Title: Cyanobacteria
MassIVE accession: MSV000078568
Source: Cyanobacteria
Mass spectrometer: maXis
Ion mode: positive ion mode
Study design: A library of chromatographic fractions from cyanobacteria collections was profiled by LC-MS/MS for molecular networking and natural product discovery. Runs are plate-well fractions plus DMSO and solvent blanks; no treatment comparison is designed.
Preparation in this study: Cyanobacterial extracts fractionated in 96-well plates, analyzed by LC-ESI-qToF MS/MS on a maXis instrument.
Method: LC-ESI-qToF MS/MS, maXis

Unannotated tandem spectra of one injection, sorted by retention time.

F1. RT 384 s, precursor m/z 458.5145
121.063 | 10; 130.060 | 5; 133.084 | 7; 165.088 | 13; 171.060 | 5; 177.115 | 9; 209.117 | 10; 210.121 | 5; 226.954 | 4; 227.129 | 7; 231.188 | 4; 235.891 | 4; 247.205 | 6; 251.055 | 5; 315.180 | 100; 316.186 | 14; 317.189 | 6; 333.009 | 4; 335.259 | 7; 338.156 | 5; 355.147 | 4; 377.201 | 5; 379.011 | 5; 396.864 | 4; 441.321 | 80; 442.325 | 49; 455.318 | 6; 456.311 | 5

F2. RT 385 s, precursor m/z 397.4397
89.056 | 7; 122.067 | 7; 127.041 | 6; 133.084 | 14; 135.100 | 7; 136.084 | 8; 149.095 | 8; 163.113 | 6; 165.089 | 34; 166.103 | 7; 181.124 | 7; 183.101 | 9; 191.145 | 8; 197.069 | 6; 209.116 | 23; 225.123 | 7; 228.127 | 8; 247.271 | 7; 263.126 | 7; 271.153 | 100; 272.160 | 33; 273.164 | 7; 291.234 | 6; 329.168 | 6; 333.899 | 7; 350.252 | 7; 358.846 | 7; 380.213 | 6

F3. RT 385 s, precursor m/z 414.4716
121.064 | 6; 147.081 | 7; 165.092 | 9; 166.087 | 5; 167.882 | 5; 181.118 | 5; 209.108 | 5; 211.157 | 8; 214.883 | 6; 229.138 | 5; 237.161 | 5; 247.203 | 10; 248.201 | 5; 271.155 | 100; 272.158 | 14; 272.192 | 5; 273.164 | 10; 273.191 | 6; 291.232 | 8; 298.928 | 5; 326.682 | 8; 336.037 | 6; 337.293 | 5; 351.150 | 5; 383.194 | 5; 397.295 | 36; 398.302 | 8; 399.326 | 6

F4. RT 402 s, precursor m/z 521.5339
141.089 | 67; 156.180 | 70; 175.135 | 69; 178.116 | 69; 183.102 | 75; 188.978 | 72; 192.062 | 70; 211.944 | 80; 217.108 | 70; 257.151 | 82; 271.162 | 84; 275.220 | 97; 297.062 | 88; 329.132 | 79; 331.232 | 87; 378.314 | 69; 379.704 | 80; 380.158 | 82; 381.179 | 93; 408.199 | 79; 421.357 | 75; 424.701 | 84; 485.280 | 85; 501.410 | 79; 503.306 | 70; 504.275 | 70; 507.506 | 100; 510.824 | 93

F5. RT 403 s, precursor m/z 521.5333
105.065 | 73; 127.035 | 100; 185.041 | 79; 240.244 | 64; 268.208 | 68; 270.929 | 71; 273.217 | 68; 292.951 | 88; 320.861 | 70; 335.060 | 79; 359.861 | 73; 381.195 | 62; 404.903 | 71; 442.313 | 45; 474.186 | 64; 475.209 | 68; 511.287 | 80; 513.805 | 82; 519.318 | 84

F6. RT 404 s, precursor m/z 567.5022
155.981 | 27; 226.951 | 24; 240.066 | 21; 242.948 | 22; 243.286 | 21; 275.148 | 27; 300.174 | 25; 302.208 | 24; 310.006 | 26; 337.216 | 28; 347.220 | 27; 368.060 | 23; 388.851 | 26; 421.236 | 22; 430.913 | 39; 435.257 | 24; 455.263 | 22; 456.291 | 22; 479.241 | 23; 486.843 | 26; 495.266 | 31; 496.288 | 24; 513.770 | 26; 520.271 | 22; 525.222 | 27; 538.264 | 27; 557.770 | 23; 565.370 | 100

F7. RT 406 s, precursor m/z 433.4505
101.020 | 62; 141.182 | 57; 143.080 | 52; 149.028 | 66; 155.066 | 100; 171.058 | 74; 177.114 | 52; 201.010 | 57; 215.984 | 53; 226.950 | 90; 250.123 | 49; 268.062 | 47; 287.127 | 55; 293.134 | 64; 307.150 | 52; 314.270 | 48; 324.973 | 56; 333.172 | 58; 335.924 | 57; 373.227 | 69; 374.277 | 65; 413.197 | 49; 415.270 | 74; 431.230 | 53; 431.260 | 83; 431.334 | 67; 431.812 | 83; 431.846 | 48

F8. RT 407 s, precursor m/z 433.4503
137.068 | 37; 158.018 | 40; 161.090 | 38; 189.008 | 37; 205.078 | 46; 226.947 | 100; 242.148 | 32; 257.155 | 33; 293.138 | 35; 313.276 | 35; 322.857 | 31; 347.179 | 29; 347.272 | 31; 368.159 | 42; 369.240 | 31; 373.224 | 32; 395.332 | 33; 397.340 | 63; 410.887 | 46; 430.239 | 38; 430.292 | 44; 431.238 | 32; 431.281 | 63

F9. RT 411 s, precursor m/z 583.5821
116.105 | 10; 158.962 | 10; 179.145 | 12; 190.123 | 10; 202.049 | 10; 233.079 | 11; 252.903 | 10; 273.141 | 11; 280.300 | 12; 307.133 | 10; 315.173 | 14; 337.944 | 11; 372.101 | 10; 376.702 | 10; 439.253 | 12; 455.794 | 11; 470.322 | 100; 471.324 | 46; 472.330 | 10; 490.925 | 12; 502.392 | 12; 502.797 | 11; 545.373 | 10; 551.836 | 12; 556.976 | 10; 560.098 | 11; 581.238 | 13; 581.341 | 16

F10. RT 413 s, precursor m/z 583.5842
119.083 | 12; 184.073 | 11; 202.044 | 11; 211.091 | 11; 227.122 | 12; 298.229 | 11; 301.142 | 17; 309.203 | 11; 312.153 | 12; 313.311 | 14; 316.255 | 12; 321.107 | 13; 327.171 | 12; 346.272 | 11; 364.199 | 11; 390.276 | 11; 411.149 | 11; 455.255 | 12; 470.325 | 100; 471.325 | 72; 472.321 | 15; 473.329 | 12; 482.174 | 12; 498.813 | 12; 551.313 | 13; 556.373 | 13; 559.110 | 12; 581.272 | 14

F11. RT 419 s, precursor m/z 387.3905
98.973 | 6; 109.061 | 5; 149.021 | 6; 181.046 | 6; 181.081 | 9; 187.071 | 6; 203.174 | 7; 220.177 | 10; 244.106 | 7; 257.174 | 6; 286.891 | 5; 294.322 | 5; 303.105 | 6; 306.321 | 8; 309.203 | 100; 310.206 | 16; 311.208 | 7; 313.012 | 9; 330.180 | 6; 331.182 | 5; 341.207 | 6; 341.321 | 5; 342.207 | 6; 353.215 | 9; 353.290 | 5; 385.094 | 6; 385.176 | 8; 385.219 | 7

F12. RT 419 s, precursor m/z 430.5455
111.111 | 48; 127.037 | 39; 137.124 | 44; 155.078 | 55; 158.968 | 43; 165.081 | 43; 180.915 | 43; 191.018 | 43; 195.118 | 43; 203.094 | 44; 207.026 | 44; 215.055 | 40; 226.954 | 100; 246.899 | 43; 271.154 | 48; 283.119 | 38; 284.171 | 47; 311.294 | 68; 313.262 | 39; 313.318 | 38; 358.151 | 47; 359.201 | 41; 371.173 | 46; 390.367 | 50; 391.697 | 48; 395.363 | 48; 412.340 | 44; 428.367 | 39

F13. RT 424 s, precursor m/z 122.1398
53.025 | 58; 106.062 | 95; 107.070 | 100

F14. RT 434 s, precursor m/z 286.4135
121.019 | 100; 130.160 | 98; 215.175 | 98; 242.117 | 93; 267.242 | 88; 270.105 | 88; 284.327 | 85

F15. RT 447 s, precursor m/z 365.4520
57.076 | 35; 96.073 | 40; 109.101 | 35; 129.070 | 35; 145.098 | 30; 151.156 | 26; 155.085 | 30; 157.101 | 100; 157.126 | 43; 158.995 | 27; 159.114 | 54; 167.114 | 28; 178.060 | 36; 180.113 | 28; 184.113 | 32; 208.038 | 32; 214.084 | 38; 224.034 | 31; 226.954 | 29; 230.933 | 28; 248.239 | 33; 276.208 | 31; 286.311 | 28; 340.902 | 33; 341.232 | 31; 350.345 | 27; 363.168 | 40; 363.254 | 31

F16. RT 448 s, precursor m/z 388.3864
113.134 | 69; 120.986 | 48; 129.068 | 48; 134.093 | 48; 136.031 | 47; 149.026 | 71; 158.962 | 48; 171.219 | 58; 176.107 | 57; 194.119 | 67; 242.102 | 47; 250.174 | 55; 276.121 | 65; 305.913 | 64; 309.197 | 100; 319.060 | 53; 322.188 | 52; 329.179 | 52; 329.229 | 48; 331.921 | 52; 332.839 | 48; 366.142 | 61; 371.216 | 82; 372.332 | 60; 385.332 | 57; 386.190 | 54; 386.340 | 49; 386.399 | 58

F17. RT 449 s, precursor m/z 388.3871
132.089 | 38; 149.023 | 72; 150.135 | 32; 157.109 | 33; 158.096 | 41; 167.034 | 37; 167.104 | 48; 176.106 | 37; 194.116 | 100; 195.127 | 38; 226.214 | 32; 245.071 | 36; 250.167 | 41; 276.120 | 90; 294.872 | 33; 300.916 | 45; 309.201 | 66; 309.243 | 51; 310.196 | 35; 311.216 | 35; 371.231 | 46; 386.066 | 47

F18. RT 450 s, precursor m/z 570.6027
139.079 | 86; 142.939 | 65; 226.960 | 76; 231.006 | 98; 231.082 | 64; 235.095 | 72; 242.037 | 83; 243.938 | 65; 284.886 | 71; 287.245 | 83; 291.156 | 69; 291.221 | 81; 339.178 | 69; 357.156 | 65; 367.316 | 72; 384.184 | 91; 402.229 | 83; 405.857 | 81; 434.823 | 60; 463.254 | 79; 515.264 | 62; 521.470 | 79; 523.207 | 72; 524.250 | 100; 526.279 | 64; 538.333 | 62; 567.312 | 100; 568.497 | 72

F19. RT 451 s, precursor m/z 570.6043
153.058 | 80; 161.102 | 64; 187.085 | 75; 195.107 | 74; 200.066 | 71; 207.063 | 67; 213.117 | 55; 239.237 | 61; 240.958 | 55; 266.075 | 58; 281.114 | 59; 289.255 | 70; 292.125 | 55; 303.306 | 58; 310.178 | 68; 311.149 | 55; 313.125 | 65; 313.282 | 61; 425.309 | 55; 455.302 | 57; 490.794 | 65; 496.705 | 65; 499.911 | 71; 504.897 | 58; 514.537 | 58; 540.394 | 59; 555.348 | 59; 568.374 | 100

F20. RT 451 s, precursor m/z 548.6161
47.908 | 8; 57.963 | 7; 126.052 | 22; 138.054 | 62; 139.058 | 7; 144.065 | 12; 162.077 | 11; 168.068 | 22; 186.075 | 20; 189.827 | 7; 199.091 | 12; 204.085 | 100; 205.090 | 16; 206.094 | 13; 223.023 | 9; 320.847 | 9; 354.211 | 8; 408.105 | 8; 445.258 | 7; 466.244 | 8; 472.343 | 7; 492.232 | 9; 526.736 | 7; 529.369 | 7; 533.336 | 8; 543.790 | 9; 546.379 | 8; 546.438 | 7

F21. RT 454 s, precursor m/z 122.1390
92.047 | 25; 103.956 | 41; 106.062 | 53; 107.071 | 100; 120.056 | 31; 120.077 | 30

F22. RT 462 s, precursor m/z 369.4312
135.081 | 63; 192.076 | 100; 197.091 | 65; 226.903 | 60; 239.049 | 75; 268.084 | 67; 279.857 | 63; 286.918 | 63; 305.155 | 63; 309.202 | 92; 316.191 | 68; 329.219 | 75; 336.190 | 80; 345.191 | 67; 349.865 | 88; 352.262 | 65; 354.337 | 58; 367.227 | 65; 367.727 | 68

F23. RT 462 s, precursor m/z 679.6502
97.029 | 29; 97.103 | 29; 109.063 | 26; 129.070 | 25; 129.998 | 34; 150.055 | 30; 155.103 | 26; 165.091 | 22; 167.104 | 23; 188.986 | 24; 189.098 | 27; 189.167 | 25; 215.055 | 23; 225.120 | 26; 227.956 | 24; 313.272 | 55; 323.246 | 21; 326.898 | 21; 375.309 | 28; 401.184 | 23; 423.160 | 40; 475.322 | 27; 497.307 | 100; 554.082 | 26; 568.980 | 23; 609.206 | 26; 639.264 | 22; 650.456 | 23

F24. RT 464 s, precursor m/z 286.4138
158.114 | 41; 183.175 | 70; 185.149 | 57; 193.139 | 78; 207.123 | 78; 226.951 | 56; 247.168 | 87; 284.294 | 60; 284.331 | 100

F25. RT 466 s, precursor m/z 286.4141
111.078 | 42; 132.994 | 41; 155.175 | 38; 158.965 | 31; 185.959 | 38; 202.140 | 42; 205.132 | 33; 218.918 | 31; 220.933 | 39; 267.206 | 31; 268.303 | 54; 271.126 | 32; 284.287 | 25; 284.325 | 100; 284.805 | 32

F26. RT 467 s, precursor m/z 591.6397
110.971 | 4; 133.987 | 4; 151.146 | 4; 157.104 | 5; 163.167 | 4; 175.136 | 4; 190.128 | 4; 194.155 | 4; 202.128 | 4; 221.226 | 4; 243.164 | 4; 247.233 | 4; 272.208 | 4; 297.248 | 4; 298.154 | 4; 375.722 | 4; 379.352 | 4; 411.361 | 100; 412.367 | 44; 413.375 | 4; 414.381 | 4; 429.374 | 9; 430.371 | 6; 443.319 | 5; 455.327 | 4; 493.247 | 4; 574.447 | 4; 588.494 | 4

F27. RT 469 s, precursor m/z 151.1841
120.076 | 11; 121.084 | 11; 122.023 | 9; 122.096 | 12; 129.072 | 14; 134.094 | 12; 135.103 | 100; 136.105 | 8

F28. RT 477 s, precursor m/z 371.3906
109.099 | 89; 158.196 | 41; 179.172 | 41; 244.100 | 52; 263.230 | 39; 274.966 | 47; 286.160 | 41; 331.237 | 42; 340.168 | 46; 344.918 | 40; 354.337 | 100; 355.341 | 29; 369.198 | 47; 369.252 | 40; 369.298 | 63

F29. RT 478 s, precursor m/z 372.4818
109.103 | 29; 123.118 | 20; 124.120 | 22; 159.128 | 18; 195.113 | 25; 208.089 | 23; 211.079 | 21; 235.901 | 20; 244.109 | 23; 254.075 | 26; 314.344 | 18; 340.171 | 26; 353.387 | 19; 354.337 | 100; 355.341 | 54; 370.240 | 12; 370.302 | 16

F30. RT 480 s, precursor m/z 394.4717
142.074 | 57; 158.957 | 57; 167.055 | 53; 168.093 | 73; 198.137 | 45; 199.099 | 55; 251.232 | 51; 265.206 | 61; 313.857 | 55; 374.192 | 58; 375.217 | 45; 375.304 | 47; 376.300 | 100; 377.305 | 52; 391.342 | 49; 392.189 | 58; 392.332 | 51

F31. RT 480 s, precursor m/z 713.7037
161.092 | 36; 199.132 | 37; 244.065 | 32; 255.161 | 37; 264.273 | 33; 285.178 | 34; 286.183 | 39; 287.103 | 42; 295.149 | 33; 313.274 | 43; 328.216 | 40; 341.181 | 33; 385.246 | 40; 386.067 | 33; 400.966 | 35; 427.091 | 37; 430.928 | 45; 457.203 | 100; 497.307 | 46; 509.135 | 33; 535.401 | 34; 585.400 | 36; 607.783 | 34; 661.606 | 36; 695.458 | 35; 707.615 | 37; 709.957 | 48; 711.341 | 64

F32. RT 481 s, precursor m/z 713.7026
162.018 | 22; 168.068 | 23; 185.049 | 27; 220.933 | 22; 301.213 | 29; 343.217 | 23; 344.231 | 28; 345.252 | 25; 400.249 | 27; 404.916 | 23; 421.166 | 22; 457.205 | 100; 458.206 | 67; 459.213 | 26; 478.211 | 22; 497.306 | 80; 514.415 | 24; 519.663 | 31; 524.277 | 26; 551.384 | 22; 551.524 | 24; 580.985 | 24; 596.409 | 22; 607.784 | 29; 631.822 | 22; 645.352 | 22; 646.884 | 23; 711.438 | 56

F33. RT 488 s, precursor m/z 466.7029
115.977 | 53; 125.091 | 60; 169.101 | 49; 174.137 | 54; 193.101 | 88; 235.089 | 46; 242.290 | 55; 259.057 | 45; 262.186 | 48; 287.988 | 50; 316.107 | 61; 338.178 | 58; 343.191 | 58; 357.890 | 53; 371.884 | 58; 380.796 | 59; 385.305 | 45; 389.162 | 49; 397.079 | 69; 405.136 | 64; 421.330 | 60; 432.715 | 71; 448.370 | 100; 449.391 | 56; 463.148 | 48; 463.778 | 66; 464.299 | 49; 464.866 | 45

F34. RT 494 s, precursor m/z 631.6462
121.105 | 47; 155.101 | 49; 203.051 | 100; 204.068 | 62; 204.088 | 52; 210.087 | 43; 257.120 | 48; 270.973 | 52; 302.209 | 47; 353.238 | 48; 373.194 | 67; 376.259 | 46; 430.914 | 46; 430.958 | 47; 432.864 | 45; 472.378 | 76; 492.891 | 45; 510.115 | 45; 566.702 | 54; 566.910 | 44; 567.379 | 47; 585.387 | 54; 613.416 | 97; 614.408 | 63; 615.412 | 57; 628.521 | 46; 628.905 | 50; 629.914 | 43

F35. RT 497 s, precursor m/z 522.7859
177.175 | 84; 185.098 | 66; 201.007 | 77; 217.071 | 73; 227.053 | 69; 239.152 | 59; 239.232 | 58; 245.002 | 78; 255.009 | 56; 270.317 | 52; 272.258 | 59; 273.014 | 59; 295.112 | 78; 323.293 | 58; 373.309 | 70; 385.145 | 98; 387.128 | 59; 389.166 | 55; 403.261 | 58; 405.225 | 62; 415.916 | 59; 463.294 | 47; 500.006 | 100; 514.678 | 59; 516.218 | 92; 520.817 | 69; 520.908 | 55; 521.257 | 61

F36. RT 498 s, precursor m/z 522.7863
166.077 | 58; 218.983 | 54; 230.922 | 55; 235.135 | 66; 243.112 | 57; 253.074 | 59; 261.085 | 53; 276.993 | 62; 314.203 | 71; 347.128 | 53; 368.209 | 61; 375.178 | 61; 389.168 | 55; 415.214 | 55; 439.279 | 57; 441.298 | 79; 444.712 | 70; 450.209 | 66; 450.243 | 68; 462.467 | 64; 462.732 | 68; 481.328 | 64; 482.372 | 67; 486.444 | 100; 497.690 | 57; 505.792 | 54; 520.317 | 54; 520.571 | 83

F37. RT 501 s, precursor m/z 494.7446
157.099 | 57; 194.183 | 60; 221.155 | 62; 226.951 | 100; 242.288 | 52; 243.278 | 58; 264.154 | 45; 265.141 | 47; 313.269 | 83; 317.222 | 47; 330.227 | 55; 343.973 | 45; 349.281 | 42; 353.129 | 48; 359.876 | 48; 383.198 | 49; 398.801 | 47; 414.270 | 52; 422.237 | 57; 433.116 | 42; 443.341 | 56; 453.328 | 88; 454.328 | 42; 455.336 | 52; 459.301 | 57; 477.324 | 41; 491.367 | 42; 492.311 | 44

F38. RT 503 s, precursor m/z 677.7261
95.079 | 6; 98.063 | 5; 109.118 | 6; 123.115 | 10; 133.100 | 6; 149.131 | 15; 167.141 | 9; 168.076 | 6; 180.202 | 6; 239.235 | 19; 257.250 | 6; 259.189 | 100; 260.188 | 26; 261.191 | 7; 313.273 | 83; 314.276 | 24; 331.280 | 30; 342.179 | 6; 497.420 | 97; 498.426 | 43; 499.424 | 10; 501.368 | 6; 515.431 | 14; 516.438 | 11; 571.748 | 6; 612.405 | 7; 674.372 | 8; 675.861 | 6

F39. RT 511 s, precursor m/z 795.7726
176.154 | 44; 199.063 | 35; 226.955 | 43; 237.141 | 40; 251.161 | 42; 274.182 | 41; 313.278 | 69; 321.166 | 35; 321.247 | 50; 335.211 | 42; 340.290 | 39; 375.276 | 44; 375.827 | 36; 431.256 | 44; 448.354 | 40; 471.194 | 38; 497.306 | 100; 522.594 | 36; 540.257 | 35; 620.279 | 36; 633.426 | 61; 705.249 | 40; 736.369 | 41; 739.742 | 52; 749.455 | 36; 780.558 | 36; 792.541 | 42; 793.517 | 53

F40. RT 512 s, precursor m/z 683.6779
158.965 | 32; 188.115 | 22; 225.108 | 24; 226.952 | 54; 265.145 | 51; 266.001 | 31; 305.911 | 24; 313.274 | 100; 314.286 | 65; 335.216 | 26; 364.208 | 22; 432.265 | 24; 434.269 | 22; 447.744 | 22; 503.375 | 70; 504.381 | 23; 505.352 | 26; 521.380 | 24; 615.425 | 24; 634.407 | 26; 661.454 | 28; 680.396 | 26; 680.458 | 55; 680.487 | 28; 681.398 | 45; 681.435 | 47; 681.455 | 42; 681.472 | 60

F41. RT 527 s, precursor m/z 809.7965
101.094 | 43; 109.028 | 53; 135.086 | 41; 185.082 | 36; 189.167 | 38; 239.241 | 35; 241.094 | 43; 255.203 | 41; 296.189 | 37; 312.966 | 36; 313.270 | 68; 335.179 | 47; 341.255 | 48; 352.352 | 38; 391.252 | 46; 425.206 | 42; 428.116 | 53; 467.301 | 36; 480.224 | 36; 497.301 | 36; 498.294 | 38; 540.298 | 44; 553.265 | 100; 554.273 | 38; 643.473 | 36; 647.441 | 57; 793.550 | 46; 807.484 | 63

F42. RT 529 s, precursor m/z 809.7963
194.128 | 9; 277.180 | 11; 299.197 | 11; 313.274 | 54; 314.281 | 9; 315.199 | 9; 335.184 | 65; 337.202 | 9; 351.218 | 11; 475.335 | 13; 497.306 | 61; 498.310 | 11; 515.350 | 13; 553.263 | 100; 554.265 | 27; 586.475 | 10; 590.440 | 12; 627.464 | 10; 631.507 | 12; 644.456 | 10; 647.447 | 14; 647.497 | 11; 648.455 | 10; 667.391 | 9; 739.405 | 10; 799.385 | 11; 806.912 | 9; 807.514 | 17

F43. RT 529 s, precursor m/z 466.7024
125.131 | 49; 133.107 | 51; 156.980 | 49; 161.097 | 48; 161.150 | 72; 214.266 | 64; 215.146 | 48; 226.951 | 67; 227.035 | 57; 232.958 | 52; 241.122 | 49; 258.072 | 55; 265.965 | 55; 275.115 | 53; 281.121 | 59; 283.997 | 45; 307.245 | 52; 343.166 | 60; 409.348 | 49; 426.858 | 71; 437.221 | 72; 450.391 | 53; 452.248 | 78; 463.270 | 51; 463.764 | 49; 464.266 | 60; 464.309 | 100; 464.343 | 57

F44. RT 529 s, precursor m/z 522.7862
111.080 | 56; 148.063 | 51; 150.092 | 44; 176.048 | 50; 191.107 | 71; 255.000 | 56; 259.236 | 43; 265.090 | 60; 270.316 | 52; 271.323 | 42; 333.199 | 44; 338.735 | 61; 402.182 | 42; 434.189 | 42; 450.277 | 52; 463.255 | 51; 467.332 | 48; 481.317 | 38; 482.332 | 45; 485.356 | 95; 494.384 | 44; 506.285 | 43; 518.232 | 49; 519.310 | 44; 519.346 | 44; 520.313 | 45; 520.383 | 39; 521.271 | 100

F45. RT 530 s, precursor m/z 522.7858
112.990 | 66; 147.082 | 58; 151.113 | 51; 193.090 | 67; 201.075 | 55; 225.088 | 56; 225.109 | 67; 238.076 | 56; 243.125 | 68; 270.317 | 60; 271.317 | 100; 285.115 | 66; 301.155 | 58; 309.180 | 70; 325.218 | 64; 330.130 | 58; 357.146 | 59; 384.657 | 68; 400.931 | 51; 431.204 | 82; 475.332 | 56; 485.221 | 58; 485.356 | 64; 486.401 | 60; 488.444 | 58; 520.404 | 60; 520.541 | 66; 521.249 | 66

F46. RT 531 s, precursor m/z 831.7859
117.064 | 23; 157.102 | 22; 161.029 | 22; 197.189 | 24; 209.061 | 24; 241.218 | 22; 257.120 | 21; 259.077 | 21; 281.064 | 37; 287.209 | 23; 299.070 | 72; 314.281 | 20; 327.280 | 21; 339.156 | 100; 340.161 | 26; 356.913 | 28; 378.966 | 24; 393.200 | 23; 422.892 | 23; 497.301 | 21; 537.294 | 71; 538.306 | 25; 539.310 | 21; 557.240 | 32; 696.079 | 25; 813.465 | 23; 826.936 | 21; 829.513 | 60

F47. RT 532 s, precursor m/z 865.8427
107.047 | 24; 187.145 | 23; 189.123 | 24; 197.016 | 27; 251.119 | 25; 324.002 | 21; 329.205 | 22; 360.115 | 33; 416.176 | 28; 485.287 | 21; 497.307 | 41; 498.302 | 32; 529.283 | 24; 547.267 | 20; 549.270 | 20; 569.319 | 43; 624.482 | 21; 625.363 | 66; 663.438 | 20; 665.382 | 23; 666.394 | 29; 667.831 | 20; 737.409 | 32; 738.416 | 27; 777.430 | 31; 821.692 | 20; 850.450 | 20; 863.512 | 100

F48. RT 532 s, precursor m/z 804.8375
137.066 | 36; 165.125 | 29; 202.055 | 31; 229.105 | 29; 249.184 | 41; 277.181 | 48; 307.151 | 33; 313.274 | 60; 314.272 | 31; 335.181 | 75; 343.133 | 33; 372.947 | 32; 391.209 | 47; 477.351 | 29; 497.307 | 66; 526.362 | 29; 553.263 | 100; 554.261 | 54; 589.442 | 95; 607.451 | 49; 608.447 | 38; 622.535 | 34; 628.467 | 32; 629.428 | 29; 675.374 | 37; 701.393 | 29; 789.511 | 36; 801.468 | 37

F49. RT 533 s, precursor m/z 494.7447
105.070 | 50; 128.062 | 33; 133.102 | 55; 142.937 | 38; 173.083 | 38; 181.121 | 44; 202.115 | 38; 226.125 | 31; 226.953 | 100; 236.161 | 36; 266.127 | 37; 270.313 | 45; 270.989 | 37; 273.102 | 36; 277.042 | 38; 277.218 | 45; 311.262 | 35; 325.178 | 33; 397.131 | 34; 404.352 | 35; 431.234 | 41; 433.211 | 38; 455.311 | 34; 456.322 | 40; 463.794 | 39; 472.797 | 39; 481.393 | 38; 492.405 | 46

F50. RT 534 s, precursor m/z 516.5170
107.049 | 52; 111.044 | 62; 133.081 | 47; 145.047 | 42; 164.961 | 45; 202.121 | 52; 206.122 | 69; 215.134 | 48; 226.961 | 50; 244.983 | 45; 248.126 | 48; 261.113 | 42; 283.176 | 48; 298.161 | 43; 346.794 | 57; 362.954 | 67; 378.880 | 45; 387.185 | 45; 391.327 | 46; 398.698 | 44; 405.280 | 44; 439.137 | 53; 439.308 | 53; 485.291 | 100; 503.289 | 52; 504.249 | 43; 514.358 | 50; 514.799 | 59

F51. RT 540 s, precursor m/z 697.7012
131.081 | 17; 137.129 | 17; 147.121 | 24; 167.081 | 16; 167.115 | 19; 203.057 | 16; 225.126 | 16; 257.182 | 21; 270.131 | 19; 288.934 | 28; 314.279 | 17; 315.275 | 17; 355.335 | 17; 359.273 | 20; 362.910 | 17; 375.171 | 20; 384.395 | 17; 441.214 | 100; 442.215 | 41; 463.216 | 19; 497.308 | 57; 498.305 | 36; 511.401 | 17; 536.410 | 17; 617.421 | 23; 665.405 | 17; 695.522 | 37; 695.816 | 20
